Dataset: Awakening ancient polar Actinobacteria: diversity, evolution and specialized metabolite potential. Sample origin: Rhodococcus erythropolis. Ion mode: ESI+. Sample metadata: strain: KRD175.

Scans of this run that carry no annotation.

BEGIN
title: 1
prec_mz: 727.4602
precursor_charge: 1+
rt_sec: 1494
m/z  I
641.3489  100
642.3531  31
463.2506  12
601.3182  10
284.0651  7
479.2460  7
375.2000  6
389.7889  6
655.3626  6
646.1516  4
507.2767  3
448.7140  3
435.2202  3
287.1478  3
END

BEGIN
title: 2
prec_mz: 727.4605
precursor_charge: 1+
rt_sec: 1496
m/z  I
641.3482  100
642.3528  34
463.2496  15
601.3178  12
375.1976  8
479.2438  8
284.0653  7
655.3662  7
646.1384  5
287.1458  5
507.2761  5
435.2205  4
448.7080  3
602.3279  3
END

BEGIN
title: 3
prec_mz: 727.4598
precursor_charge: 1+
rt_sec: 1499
m/z  I
641.3492  100
642.3530  28
463.2503  19
601.3183  12
375.1991  11
479.2452  9
284.0657  8
507.2771  6
287.1459  6
646.1577  5
271.1507  4
389.7652  4
435.2187  4
329.6718  4
END

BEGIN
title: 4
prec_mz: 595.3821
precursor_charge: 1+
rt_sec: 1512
m/z  I
509.2706  100
469.2401  24
510.2742  20
331.1724  14
284.0662  12
389.7684  8
347.1674  8
243.1198  8
448.7452  6
271.1520  6
329.6939  5
523.2869  5
199.0939  5
287.1467  4
END

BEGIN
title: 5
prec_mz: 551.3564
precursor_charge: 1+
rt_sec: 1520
m/z  I
465.2443  100
425.2130  38
466.2473  24
284.0660  14
389.7889  13
287.1453  12
199.0937  7
331.1731  7
303.1415  6
257.3090  6
257.2863  6
329.6841  5
257.2256  5
143.8640  5
END

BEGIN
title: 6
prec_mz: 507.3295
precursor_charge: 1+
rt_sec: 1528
m/z  I
421.2193  100
381.1880  94
243.1202  31
284.0660  28
422.2220  27
382.1912  13
389.7421  11
418.6754  11
507.3286  10
448.7551  9
389.7101  9
125.9080  8
171.0634  8
287.1479  8
END

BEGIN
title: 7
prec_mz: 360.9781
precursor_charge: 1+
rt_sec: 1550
m/z  I
231.9706  100
116.0529  66
229.9725  32
285.0330  18
254.9863  17
154.0112  17
230.9766  10
178.0534  10
284.0656  9
88.0216  7
117.0562  7
152.0130  6
209.0901  6
252.9879  6
END

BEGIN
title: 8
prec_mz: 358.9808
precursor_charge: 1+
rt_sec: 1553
m/z  I
229.9725  100
116.0529  48
252.9885  17
152.0131  16
283.0354  15
207.0914  9
88.0216  7
205.0758  5
230.9770  4
284.0653  3
175.0290  3
117.0561  2
END

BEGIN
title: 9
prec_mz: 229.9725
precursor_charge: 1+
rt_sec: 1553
m/z  I
116.0528  100
88.0216  12
89.9602  11
71.9579  8
141.0879  8
152.0694  7
128.9511  7
170.8152  7
150.0391  6
58.0410  6
200.0194  6
84.1025  6
227.2102  6
END

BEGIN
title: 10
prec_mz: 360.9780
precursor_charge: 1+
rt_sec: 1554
m/z  I
231.9706  100
116.0529  69
229.9726  31
254.9865  18
285.0331  15
154.0114  12
88.0216  10
230.9765  9
152.0132  9
209.0898  7
284.0666  7
117.0563  6
207.0745  5
252.9879  4
END

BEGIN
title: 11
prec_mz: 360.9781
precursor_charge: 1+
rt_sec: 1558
m/z  I
231.9705  100
116.0528  65
229.9725  31
254.9864  19
285.0333  16
154.0111  13
284.0653  11
117.0562  11
88.0215  11
230.9761  10
152.0132  9
209.0892  8
329.6666  6
207.0747  5
END

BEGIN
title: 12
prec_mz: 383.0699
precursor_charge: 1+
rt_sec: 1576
m/z  I
172.1153  100
234.0370  26
116.0530  23
284.0660  15
325.9995  14
252.0475  14
354.0319  8
341.0226  8
140.1431  8
173.1184  6
257.2713  5
329.6890  5
267.1460  5
250.0049  5
END

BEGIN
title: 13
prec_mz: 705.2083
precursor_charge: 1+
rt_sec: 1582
m/z  I
385.0670  100
383.0697  56
384.0730  37
284.0660  5
389.8314  4
END

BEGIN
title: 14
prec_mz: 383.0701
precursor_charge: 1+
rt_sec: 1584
m/z  I
172.1154  100
234.0370  22
116.0528  22
284.0651  18
326.0009  10
252.0470  10
341.0253  9
257.3168  8
354.0313  7
140.1436  6
335.1876  6
257.2137  6
147.1369  5
319.1201  5
END

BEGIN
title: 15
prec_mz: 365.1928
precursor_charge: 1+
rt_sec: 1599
m/z  I
309.1301  100
310.1337  14
284.0651  9
235.0561  4
256.2009  2
250.0032  2
283.8721  2
108.9818  2
339.0133  2
252.8834  2
228.8357  2
190.1691  2
119.0396  2
335.1331  2
END

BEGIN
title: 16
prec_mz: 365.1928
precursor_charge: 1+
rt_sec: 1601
m/z  I
309.1300  100
284.0656  19
257.3138  7
353.3689  6
224.1564  5
227.8377  5
210.0831  5
257.2555  5
133.1311  5
335.0718  5
96.8687  5
121.1574  5
181.1802  5
126.8879  4
END

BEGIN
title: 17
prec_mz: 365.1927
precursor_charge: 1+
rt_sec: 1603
m/z  I
309.1299  100
310.1337  12
284.0653  8
257.3091  6
235.0568  4
257.1661  3
311.7031  3
292.2849  3
148.8933  2
114.8478  2
335.1885  2
261.3174  2
91.1185  2
357.7043  2
END

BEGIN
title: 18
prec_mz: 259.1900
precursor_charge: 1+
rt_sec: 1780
m/z  I
259.1902  100
203.1278  73
185.1177  6
257.3101  4
89.9640  4
236.8684  3
257.2742  3
121.1012  3
70.9519  3
105.0840  3
140.8250  3
132.0872  3
78.9137  3
END

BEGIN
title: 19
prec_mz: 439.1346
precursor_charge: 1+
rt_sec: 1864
m/z  I
172.1160  100
234.0379  44
382.0638  34
284.0668  15
116.0534  15
285.0284  14
252.0486  13
140.1439  11
389.7887  9
275.0647  8
308.0437  7
311.9988  6
418.6994  6
383.0652  5
END

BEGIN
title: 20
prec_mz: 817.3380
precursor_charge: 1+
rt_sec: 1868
m/z  I
441.1314  100
439.1339  86
440.1369  55
284.0663  3
END

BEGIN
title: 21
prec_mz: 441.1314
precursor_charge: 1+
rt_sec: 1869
m/z  I
172.1160  100
173.1195  24
384.0617  24
236.0363  24
284.0667  23
234.0375  16
140.1438  16
389.8008  15
254.0474  14
383.0662  13
116.0531  11
399.0834  10
418.7092  7
174.1120  7
END

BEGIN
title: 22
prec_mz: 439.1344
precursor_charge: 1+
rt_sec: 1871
m/z  I
172.1160  100
382.0639  34
234.0381  30
116.0532  17
284.0670  15
252.0481  15
389.7865  12
285.0288  12
239.1494  8
397.0860  7
228.7674  7
308.0445  7
257.2414  6
144.1569  5
END

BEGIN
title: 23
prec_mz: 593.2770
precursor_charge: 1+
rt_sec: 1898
m/z  I
533.2556  100
534.2579  25
284.0666  25
537.7692  15
389.7514  12
448.7072  10
389.7800  10
373.4466  9
475.9420  9
389.7187  9
249.9939  9
243.8140  8
448.6700  8
257.2782  8
END

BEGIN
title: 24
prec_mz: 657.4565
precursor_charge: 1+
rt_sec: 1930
m/z  I
375.2000  100
284.0672  19
389.7195  14
376.2033  13
646.0853  13
418.6699  10
448.6696  9
626.2637  8
447.2198  8
389.7433  8
287.8660  8
235.0355  7
528.8729  7
247.7541  7
END

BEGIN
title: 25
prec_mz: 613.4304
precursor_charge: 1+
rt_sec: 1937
m/z  I
331.1737  100
284.0672  28
389.7771  16
332.1776  16
472.6755  11
613.4330  10
418.7015  10
448.6690  10
305.1579  10
567.4464  10
156.0748  8
341.3291  7
508.2332  7
198.8896  7
END

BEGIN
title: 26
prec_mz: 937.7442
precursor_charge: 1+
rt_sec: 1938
m/z  I
657.5071  100
659.5230  47
658.5106  34
655.4915  19
337.2358  16
660.5275  14
656.4955  12
339.2518  12
641.5118  8
284.0661  4
653.4750  4
642.5179  3
389.7538  3
338.2380  2
END

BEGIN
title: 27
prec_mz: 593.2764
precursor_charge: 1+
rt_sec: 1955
m/z  I
533.2559  100
534.2592  25
284.0663  21
389.7601  10
389.7780  8
448.6774  7
316.3209  6
257.2657  6
570.9385  6
447.5336  6
390.3581  6
228.7342  5
251.3062  5
472.6848  5
END

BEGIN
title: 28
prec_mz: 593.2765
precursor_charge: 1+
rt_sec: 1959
m/z  I
533.2556  100
534.2589  23
284.0671  20
389.7731  14
418.6862  10
472.6646  8
335.1835  7
448.6538  7
228.7350  6
450.1119  6
547.2853  6
265.2399  6
211.1326  6
584.0588  6
END

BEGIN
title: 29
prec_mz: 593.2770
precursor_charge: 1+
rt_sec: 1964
m/z  I
533.2555  100
534.2592  29
284.0667  14
389.7555  12
418.6849  7
472.6595  7
228.7344  5
410.5018  5
250.0022  5
254.7152  5
549.8933  5
582.8025  5
228.1593  5
542.3867  4
END

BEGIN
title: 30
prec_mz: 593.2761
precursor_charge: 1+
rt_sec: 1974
m/z  I
533.2560  100
534.2590  24
284.0663  13
389.7538  9
389.7767  9
472.6548  7
257.3152  6
191.2271  6
257.2273  6
448.6730  6
505.5474  5
463.6645  5
584.2132  5
590.9813  5
END

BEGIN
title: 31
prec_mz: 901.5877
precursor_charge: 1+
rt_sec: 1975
m/z  I
739.5337  100
740.5370  43
741.5403  10
571.3108  3
END

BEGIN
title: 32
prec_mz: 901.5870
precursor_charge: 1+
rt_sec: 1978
m/z  I
739.5336  100
740.5369  43
741.5403  10
571.3103  3
END

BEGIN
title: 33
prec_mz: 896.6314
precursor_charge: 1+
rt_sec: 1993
m/z  I
699.5413  100
387.2748  87
369.2643  43
681.5307  37
284.0662  18
646.2101  13
389.7768  13
448.7562  13
861.5973  10
257.2726  8
448.7154  6
379.1237  6
566.1812  6
468.3926  6
END

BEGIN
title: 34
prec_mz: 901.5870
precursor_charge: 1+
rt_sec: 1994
m/z  I
739.5338  100
740.5370  74
741.5403  19
571.3107  3
742.5421  2
END

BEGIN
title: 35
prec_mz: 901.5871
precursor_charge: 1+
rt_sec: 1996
m/z  I
739.5338  100
740.5368  52
741.5400  14
571.3098  3
END

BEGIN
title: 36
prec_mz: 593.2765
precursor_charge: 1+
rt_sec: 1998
m/z  I
533.2557  100
534.2609  34
284.0667  20
389.7721  19
448.7384  13
472.6797  9
389.8022  8
329.6862  8
564.6555  8
257.3083  8
476.7383  7
520.2473  7
202.0979  7
510.5011  7
END

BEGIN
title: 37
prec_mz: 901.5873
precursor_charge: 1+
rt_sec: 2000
m/z  I
739.5341  100
740.5372  56
741.5399  13
571.3107  3
END

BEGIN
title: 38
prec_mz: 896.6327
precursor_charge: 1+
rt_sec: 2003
m/z  I
699.5423  100
387.2750  77
369.2648  43
681.5311  41
284.0672  18
646.1542  11
861.6002  10
389.7531  9
586.0489  7
809.7390  7
329.6717  6
389.7932  6
840.4725  6
613.4815  6
END

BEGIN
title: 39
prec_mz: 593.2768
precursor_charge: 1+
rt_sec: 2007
m/z  I
533.2557  100
284.0675  28
534.2588  26
389.7860  18
257.2909  13
329.6654  12
583.8676  10
448.7132  10
395.9796  9
553.0320  9
272.9488  8
232.2437  8
531.5074  8
262.0274  8
END

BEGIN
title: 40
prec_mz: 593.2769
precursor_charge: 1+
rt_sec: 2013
m/z  I
533.2552  100
534.2579  25
284.0673  21
389.7857  12
418.6829  10
472.6541  9
537.7776  9
373.4541  8
265.7395  6
407.4495  6
544.2422  6
385.1719  6
159.1470  6
405.2699  6
END

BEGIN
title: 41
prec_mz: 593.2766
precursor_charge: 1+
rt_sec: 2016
m/z  I
533.2557  100
534.2595  24
284.0665  23
389.7754  12
250.0060  9
537.7920  8
329.6699  8
553.5284  8
447.0641  7
448.7142  7
389.8246  6
165.9843  6
240.7363  6
187.9854  6
END

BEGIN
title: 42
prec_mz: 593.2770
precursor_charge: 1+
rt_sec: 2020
m/z  I
533.2556  100
534.2604  24
284.0669  21
389.7759  19
418.6857  10
448.6738  10
389.8173  9
335.1813  7
257.2863  6
367.1740  6
494.4839  6
459.6587  6
465.6636  6
190.2371  6
END

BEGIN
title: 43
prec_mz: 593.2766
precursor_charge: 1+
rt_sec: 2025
m/z  I
533.2557  100
534.2570  26
284.0665  25
389.8010  16
418.6869  11
257.2836  11
472.6590  10
448.6526  9
335.1834  9
373.4603  9
155.8821  7
466.8698  7
341.7707  7
257.3226  7
END

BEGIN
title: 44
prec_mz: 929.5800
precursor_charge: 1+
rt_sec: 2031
m/z  I
651.2817  100
609.2714  40
591.2615  28
652.2847  13
549.2499  11
887.5701  9
610.2740  8
592.2650  4
608.2640  3
284.0665  3
888.5714  3
650.2770  3
619.2564  2
646.1022  2
END

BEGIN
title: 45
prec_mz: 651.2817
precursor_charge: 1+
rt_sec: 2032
m/z  I
609.2713  100
610.2751  14
591.2616  11
549.2512  4
284.0664  4
608.2631  3
646.1061  3
389.8073  2
448.6861  2
END

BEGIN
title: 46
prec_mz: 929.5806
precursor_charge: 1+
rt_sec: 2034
m/z  I
651.2817  100
609.2715  37
591.2610  26
549.2508  12
652.2851  11
887.5690  9
610.2750  7
592.2665  4
608.2637  4
888.5684  4
284.0668  3
389.7817  2
550.2529  2
619.2578  2
END

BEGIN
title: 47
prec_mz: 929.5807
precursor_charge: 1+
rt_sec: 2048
m/z  I
651.2818  100
609.2715  41
591.2614  27
549.2504  13
652.2857  12
887.5692  11
610.2750  8
608.2641  5
888.5742  4
592.2667  4
650.2769  3
284.0670  3
619.2566  2
END

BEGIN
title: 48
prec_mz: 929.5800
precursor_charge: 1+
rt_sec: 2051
m/z  I
651.2819  100
609.2715  42
591.2613  26
549.2507  13
652.2857  13
887.5697  10
610.2750  7
608.2646  4
592.2643  4
888.5693  3
650.2751  3
284.0665  3
550.2546  2
389.8019  2
END

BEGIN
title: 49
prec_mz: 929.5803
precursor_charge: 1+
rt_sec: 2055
m/z  I
651.2793  100
609.2695  42
591.2591  28
549.2488  14
652.2831  12
887.5658  12
610.2731  7
608.2614  5
888.5665  4
592.2612  4
284.0658  2
650.2693  2
550.2529  2
END

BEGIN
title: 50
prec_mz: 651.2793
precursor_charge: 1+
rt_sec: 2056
m/z  I
609.2692  100
591.2593  14
610.2729  13
608.2622  3
284.0657  2
END

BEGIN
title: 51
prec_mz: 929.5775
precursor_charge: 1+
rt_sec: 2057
m/z  I
651.2790  100
609.2692  38
652.2824  34
591.2590  27
610.2725  13
549.2484  11
592.2623  9
887.5654  9
888.5660  6
550.2523  4
608.2619  4
650.2701  3
619.2567  2
284.0668  2
END

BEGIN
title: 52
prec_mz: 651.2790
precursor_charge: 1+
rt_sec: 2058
m/z  I
609.2687  100
610.2723  33
591.2588  12
549.2491  4
592.2621  4
608.2603  4
284.0649  3
END

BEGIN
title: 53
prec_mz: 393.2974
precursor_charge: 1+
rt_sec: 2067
m/z  I
281.1718  100
284.0658  20
149.0229  19
389.7886  15
150.0270  8
393.2966  8
282.1757  7
346.3891  7
250.0033  6
346.9233  6
289.7905  5
132.8423  5
382.9902  5
225.0953  5
END

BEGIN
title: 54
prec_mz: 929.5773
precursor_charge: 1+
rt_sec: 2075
m/z  I
651.2793  100
609.2692  39
652.2831  29
591.2593  26
610.2726  13
549.2488  13
887.5667  9
592.2621  8
888.5679  5
550.2515  4
608.2624  4
650.2744  2
619.2507  2
END

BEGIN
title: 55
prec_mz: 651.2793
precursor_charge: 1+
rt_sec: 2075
m/z  I
609.2690  100
610.2726  29
591.2592  14
592.2621  4
608.2610  2
549.2473  2
503.2447  2
END

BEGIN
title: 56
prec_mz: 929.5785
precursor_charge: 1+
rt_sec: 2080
m/z  I
651.2795  100
609.2695  38
652.2830  33
591.2593  24
610.2729  13
549.2484  11
887.5659  9
592.2627  7
888.5694  6
550.2521  4
608.2615  4
650.2732  2
END

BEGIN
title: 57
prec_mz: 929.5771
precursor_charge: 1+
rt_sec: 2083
m/z  I
651.2795  100
609.2695  37
652.2833  32
591.2595  24
610.2731  12
549.2488  11
592.2622  8
887.5664  8
888.5705  5
608.2620  4
550.2525  3
619.2532  2
284.0659  2
650.2711  2
END

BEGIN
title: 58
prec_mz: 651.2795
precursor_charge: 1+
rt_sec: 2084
m/z  I
609.2695  100
610.2732  30
591.2592  13
592.2635  4
549.2488  4
608.2615  4
284.0658  2
END

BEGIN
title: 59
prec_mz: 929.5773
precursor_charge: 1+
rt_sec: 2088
m/z  I
651.2800  100
609.2700  42
591.2597  26
549.2494  14
887.5663  10
652.2839  10
610.2742  7
608.2626  5
888.5682  4
592.2639  3
284.0661  3
650.2745  2
619.2555  2
END

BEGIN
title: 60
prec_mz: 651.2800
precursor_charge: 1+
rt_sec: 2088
m/z  I
609.2699  100
591.2596  16
610.2731  13
608.2640  3
284.0664  3
592.2650  3
END

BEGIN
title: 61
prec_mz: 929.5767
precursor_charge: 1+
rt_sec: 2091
m/z  I
651.2802  100
609.2701  41
591.2598  28
549.2496  13
652.2837  12
887.5664  10
610.2733  7
592.2639  4
608.2640  4
888.5726  4
284.0660  3
619.2552  2
650.2733  2
646.1401  2
END

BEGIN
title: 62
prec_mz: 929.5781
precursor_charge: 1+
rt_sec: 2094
m/z  I
651.2802  100
609.2703  42
591.2599  27
549.2496  14
887.5668  10
652.2845  9
610.2744  6
608.2628  4
592.2637  3
888.5689  3
284.0665  2
650.2720  2
END

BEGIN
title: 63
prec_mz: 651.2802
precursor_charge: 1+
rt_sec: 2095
m/z  I
609.2698  100
591.2600  15
610.2733  11
608.2614  3
284.0663  2
549.2497  2
END

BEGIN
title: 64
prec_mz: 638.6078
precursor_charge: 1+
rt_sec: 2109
m/z  I
311.2947  100
283.2635  84
312.2982  18
284.2666  14
284.0670  7
389.8001  4
448.6750  4
373.4112  2
220.0715  2
206.2615  2
231.8179  2
536.9480  2
480.1200  2
185.8929  2
END

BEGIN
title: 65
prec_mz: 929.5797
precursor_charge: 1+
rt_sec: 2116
m/z  I
651.2810  100
609.2709  37
652.2844  33
591.2606  26
610.2751  13
549.2499  10
887.5684  9
592.2638  8
888.5712  6
550.2526  4
608.2628  4
650.2736  2
284.0661  2
389.7988  2
END

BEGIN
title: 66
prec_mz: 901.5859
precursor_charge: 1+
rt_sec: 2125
m/z  I
739.5330  100
740.5366  44
741.5410  11
284.0670  3
389.7833  2
END

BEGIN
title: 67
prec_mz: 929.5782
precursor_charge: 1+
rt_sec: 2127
m/z  I
651.2811  100
609.2711  39
591.2608  29
549.2501  13
887.5684  10
652.2852  10
610.2732  6
284.0673  4
608.2642  4
389.7936  3
888.5699  3
650.2734  3
671.4835  3
592.2636  3
END

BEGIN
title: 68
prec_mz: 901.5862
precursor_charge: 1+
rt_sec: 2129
m/z  I
739.5332  100
740.5367  43
741.5407  10
284.0668  2
623.2506  2
END

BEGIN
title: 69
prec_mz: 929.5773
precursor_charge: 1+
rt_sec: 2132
m/z  I
651.2812  100
609.2710  36
591.2607  22
549.2505  11
887.5692  10
652.2858  7
610.2740  5
608.2618  3
888.5710  3
284.0671  3
592.2625  3
671.4878  2
650.2708  2
389.7830  2
END

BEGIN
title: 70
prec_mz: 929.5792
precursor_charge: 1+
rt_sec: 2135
m/z  I
651.2812  100
609.2711  37
591.2608  24
549.2505  12
887.5687  9
652.2853  8
610.2735  5
608.2634  4
888.5717  3
284.0670  3
592.2639  2
650.2762  2
END

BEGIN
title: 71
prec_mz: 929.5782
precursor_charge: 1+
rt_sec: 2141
m/z  I
651.2813  100
609.2711  34
652.2846  30
591.2612  22
610.2748  12
549.2504  9
887.5686  7
592.2647  7
888.5716  3
608.2628  3
619.2560  2
284.0662  2
END

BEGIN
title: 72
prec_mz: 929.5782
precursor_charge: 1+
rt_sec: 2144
m/z  I
651.2813  100
609.2713  32
652.2850  31
591.2609  22
610.2747  13
549.2509  10
887.5688  8
592.2651  7
888.5727  4
550.2546  3
608.2645  3
650.2723  2
619.2561  2
END

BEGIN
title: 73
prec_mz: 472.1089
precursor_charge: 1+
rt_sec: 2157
m/z  I
172.1160  100
286.0362  59
116.0533  24
288.0342  15
309.0523  13
208.0764  9
173.1194  6
319.2176  5
395.1620  5
287.0398  4
284.0208  4
311.0500  3
317.2018  3
284.0672  2
END

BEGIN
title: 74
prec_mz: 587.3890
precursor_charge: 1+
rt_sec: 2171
m/z  I
437.2851  100
359.2375  24
284.0667  16
287.1804  15
425.2873  14
293.1905  11
305.1917  10
347.2381  9
319.2070  9
345.2240  9
389.7704  9
411.2700  8
257.3149  8
537.7395  8
END

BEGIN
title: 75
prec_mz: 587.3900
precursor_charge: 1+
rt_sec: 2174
m/z  I
437.2848  100
359.2383  21
287.1797  20
284.0675  19
293.1914  17
425.2856  12
305.1897  12
267.1743  9
261.1634  7
389.7638  7
281.1920  7
357.2228  7
347.2379  7
423.2675  7
END

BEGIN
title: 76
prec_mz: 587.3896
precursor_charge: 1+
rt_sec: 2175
m/z  I
437.2847  100
359.2376  26
425.2853  25
287.1797  22
284.0669  21
293.1912  14
267.1757  13
389.7860  10
345.2204  10
305.1900  9
448.6891  9
347.2333  9
389.7583  8
279.1758  7
END

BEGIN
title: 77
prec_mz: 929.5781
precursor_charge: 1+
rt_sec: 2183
m/z  I
651.2816  100
609.2715  30
591.2615  21
549.2504  8
652.2856  8
887.5701  6
610.2748  4
608.2625  3
650.2739  3
284.0661  2
888.5728  2
END

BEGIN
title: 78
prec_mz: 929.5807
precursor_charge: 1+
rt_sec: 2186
m/z  I
651.2818  100
609.2717  27
591.2611  21
549.2498  7
887.5696  7
652.2859  6
610.2736  3
608.2640  3
592.2636  3
284.0669  2
END

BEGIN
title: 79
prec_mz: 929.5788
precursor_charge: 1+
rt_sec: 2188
m/z  I
651.2817  100
609.2720  25
591.2612  20
549.2513  7
887.5688  7
652.2860  6
610.2740  3
608.2650  2
284.0670  2
650.2759  2
END

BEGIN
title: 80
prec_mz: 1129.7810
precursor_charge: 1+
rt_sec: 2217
m/z  I
1129.7803  100
1096.1499  20
1096.0057  18
974.1458  17
646.1958  16
389.7940  15
1009.6808  13
329.6883  9
418.6710  8
448.7397  8
815.2217  8
1079.2222  7
805.5269  7
819.0833  7
END

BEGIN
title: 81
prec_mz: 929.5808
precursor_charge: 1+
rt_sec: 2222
m/z  I
651.2817  100
609.2717  22
591.2614  19
549.2509  5
652.2867  5
887.5708  4
610.2751  3
608.2630  3
END

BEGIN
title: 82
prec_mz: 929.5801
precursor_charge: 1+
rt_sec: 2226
m/z  I
651.2817  100
591.2616  18
609.2717  18
652.2861  5
549.2509  5
887.5683  4
608.2643  3
610.2761  2
END

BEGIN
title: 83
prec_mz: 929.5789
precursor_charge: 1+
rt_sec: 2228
m/z  I
651.2819  100
609.2719  19
591.2612  18
549.2509  5
652.2865  5
887.5695  4
END

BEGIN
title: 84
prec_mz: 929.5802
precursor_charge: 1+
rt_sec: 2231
m/z  I
651.2816  100
652.2851  32
609.2715  16
591.2612  16
592.2642  6
610.2756  5
549.2504  4
887.5693  3
END

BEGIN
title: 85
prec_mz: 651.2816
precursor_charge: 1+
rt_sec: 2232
m/z  I
609.2715  100
610.2750  30
591.2613  25
592.2651  7
608.2642  4
503.2449  3
549.2527  3
284.0666  2
END

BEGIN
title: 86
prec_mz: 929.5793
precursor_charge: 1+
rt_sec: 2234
m/z  I
651.2814  100
652.2850  33
609.2712  17
591.2610  16
592.2642  6
610.2751  6
549.2500  4
887.5693  3
END

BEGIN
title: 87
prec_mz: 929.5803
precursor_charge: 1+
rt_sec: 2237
m/z  I
651.2816  100
652.2853  32
609.2715  16
591.2614  15
592.2645  5
610.2750  5
549.2511  4
887.5705  3
END

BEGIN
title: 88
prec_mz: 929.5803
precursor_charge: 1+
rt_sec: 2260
m/z  I
651.2818  100
591.2610  15
609.2722  15
652.2854  6
549.2501  4
284.0672  3
887.5698  3
646.0530  2
END

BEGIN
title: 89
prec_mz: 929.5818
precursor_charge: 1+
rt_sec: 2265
m/z  I
651.2815  100
591.2614  17
609.2721  16
652.2855  7
549.2509  4
284.0668  3
610.2748  2
887.5707  2
389.7973  2
608.2637  2
END

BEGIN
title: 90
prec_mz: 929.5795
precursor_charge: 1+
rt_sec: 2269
m/z  I
651.2817  100
591.2619  18
609.2722  14
652.2846  12
284.0668  6
389.7978  5
887.5671  4
646.0733  4
592.2634  3
610.2733  3
650.2748  3
549.2507  3
809.8439  2
418.7043  2
END

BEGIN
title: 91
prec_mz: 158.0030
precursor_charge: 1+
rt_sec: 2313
m/z  I
97.0077  100
125.0025  85
106.9920  44
78.9971  18
148.0184  14
120.0236  13
130.0078  9
158.0029  8
89.9830  6
128.9504  5
141.8988  3
127.8802  3
79.0672  3
86.0898  3
END
